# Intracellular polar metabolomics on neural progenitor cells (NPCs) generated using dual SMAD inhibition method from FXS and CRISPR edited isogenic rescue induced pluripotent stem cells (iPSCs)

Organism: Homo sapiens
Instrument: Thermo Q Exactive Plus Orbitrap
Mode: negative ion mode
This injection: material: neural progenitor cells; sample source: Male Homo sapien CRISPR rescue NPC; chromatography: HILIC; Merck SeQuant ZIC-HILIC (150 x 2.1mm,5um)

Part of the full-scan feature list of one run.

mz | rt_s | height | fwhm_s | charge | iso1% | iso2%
112.936 | 811 | 1.1e6 | 12 | - | - | -
76.969 | 816 | 4.8e6 | 16 | - | - | -
94.979 | 820 | 2.0e7 | 9 | - | - | -
172.957 | 820 | 1.5e7 | 14 | - | - | -
310.902 | 820 | 9.7e5 | 183 | - | - | -
76.969 | 826 | 4.5e6 | 6 | - | - | -
94.979 | 830 | 1.9e7 | 13 | - | - | -
94.979 | 839 | 2.1e7 | 12 | - | - | -
172.957 | 843 | 1.4e7 | 13 | - | - | -
94.979 | 848 | 2.0e7 | 12 | - | - | -
172.957 | 853 | 1.4e7 | 6 | - | - | -
76.969 | 855 | 4.5e6 | 35 | - | - | -
94.979 | 861 | 1.9e7 | 14 | - | - | -
172.957 | 864 | 1.3e7 | 7 | - | - | -
94.979 | 875 | 1.7e7 | 6 | - | - | -
94.979 | 878 | 1.9e7 | 7 | - | - | -
94.979 | 892 | 1.9e7 | 7 | - | - | -
172.957 | 897 | 1.2e7 | 14 | - | - | -
94.979 | 898 | 1.9e7 | 19 | - | - | -
172.957 | 907 | 1.2e7 | 6 | - | - | -
172.957 | 914 | 1.3e7 | 7 | - | - | -
76.969 | 918 | 3.9e6 | 6 | - | - | -
94.979 | 926 | 1.9e7 | 17 | - | - | -
172.957 | 927 | 1.2e7 | 14 | - | - | -
406.903 | 927 | 2.7e6 | 165 | - | - | -
94.979 | 934 | 1.8e7 | 9 | - | - | -
106.040 | 936 | 6.8e6 | 17 | 1 | 6 | 3
107.035 | 936 | 4.8e6 | 29 | 1 | 4 | -
145.051 | 936 | 1.6e6 | 29 | 1 | 8 | -
122.035 | 936 | 1.3e6 | 29 | - | - | -
91.029 | 936 | 1.1e6 | 30 | - | - | -
148.051 | 936 | 1.0e6 | 30 | 1 | 8 | 7
134.035 | 936 | 9.3e5 | 30 | - | - | -
118.040 | 936 | 8.9e5 | 30 | - | - | -
136.050 | 936 | 8.8e5 | 29 | 1 | 6 | -
484.880 | 938 | 8.8e5 | 174 | - | - | -
94.992 | 939 | 9.5e5 | 29 | - | - | -
94.979 | 943 | 1.7e7 | 14 | - | - | -
133.051 | 949 | 7.8e5 | 12 | - | - | -
94.979 | 959 | 1.7e7 | 17 | - | - | -
94.992 | 962 | 1.0e6 | 16 | - | - | -
172.957 | 966 | 6.7e6 | 12 | - | - | -
94.992 | 969 | 1.0e6 | 6 | - | - | -
94.979 | 976 | 1.6e7 | 12 | - | - | -
172.957 | 978 | 6.2e6 | 10 | - | - | -
94.992 | 984 | 1.3e6 | 14 | - | - | -
